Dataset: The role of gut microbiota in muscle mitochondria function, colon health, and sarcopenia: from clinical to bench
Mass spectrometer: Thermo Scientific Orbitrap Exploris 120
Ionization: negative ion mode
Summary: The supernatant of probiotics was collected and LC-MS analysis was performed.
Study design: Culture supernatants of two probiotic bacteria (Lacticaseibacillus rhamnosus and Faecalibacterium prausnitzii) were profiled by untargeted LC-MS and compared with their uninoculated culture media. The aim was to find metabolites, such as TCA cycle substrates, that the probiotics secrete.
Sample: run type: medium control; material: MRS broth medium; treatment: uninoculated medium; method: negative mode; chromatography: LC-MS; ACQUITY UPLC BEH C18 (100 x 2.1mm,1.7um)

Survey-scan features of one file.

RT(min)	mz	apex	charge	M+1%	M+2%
0.42	127.0	9.2e5	-	-	-
0.42	209.0	8.4e5	-	-	-
0.42	232.0	5.4e5	-	-	-
0.42	249.0	5.1e5	-	-	-
0.42	381.1	4.9e5	-	-	-
0.42	998.6	2.8e5	-	-	-
0.42	378.2	2.5e5	-	-	-
0.42	351.2	2.4e5	-	-	-
0.42	461.3	2.3e5	-	-	-
0.42	441.3	1.9e5	-	-	-
0.42	1041.7	1.8e5	-	-	-
0.42	307.3	1.6e5	-	-	-
0.44	277.1	1.6e6	-	-	-
0.44	154.0	1.3e6	-	-	-
0.44	137.0	1.0e6	-	-	-
0.44	258.0	8.3e5	-	-	-
0.44	173.1	7.8e5	-	-	-
0.44	399.3	7.1e5	1	38	-
0.44	401.3	5.6e5	-	-	-
0.44	134.0	3.4e5	-	-	-
0.44	409.1	2.7e5	-	-	-
0.44	110.0	2.1e5	-	-	-
0.44	90.0	1.6e5	-	-	-
0.44	913.6	1.5e5	-	-	-
0.45	166.1	1.6e6	-	-	-
0.45	177.0	1.5e6	-	-	-
0.45	126.0	1.3e6	-	-	-
0.45	163.0	1.2e6	-	-	-
0.45	139.0	9.6e5	-	-	-
0.45	357.2	8.8e5	-	-	-
0.45	170.0	7.3e5	-	-	-
0.45	160.1	5.3e5	-	-	-
0.45	274.1	4.3e5	-	-	-
0.45	102.0	3.2e5	-	-	-
0.45	339.2	3.2e5	-	-	-
0.45	427.3	3.0e5	-	-	-
0.46	152.0	1.7e6	-	-	-
0.46	289.2	1.5e6	-	-	-
0.46	138.0	9.0e5	-	-	-
0.46	178.1	8.5e5	-	-	-
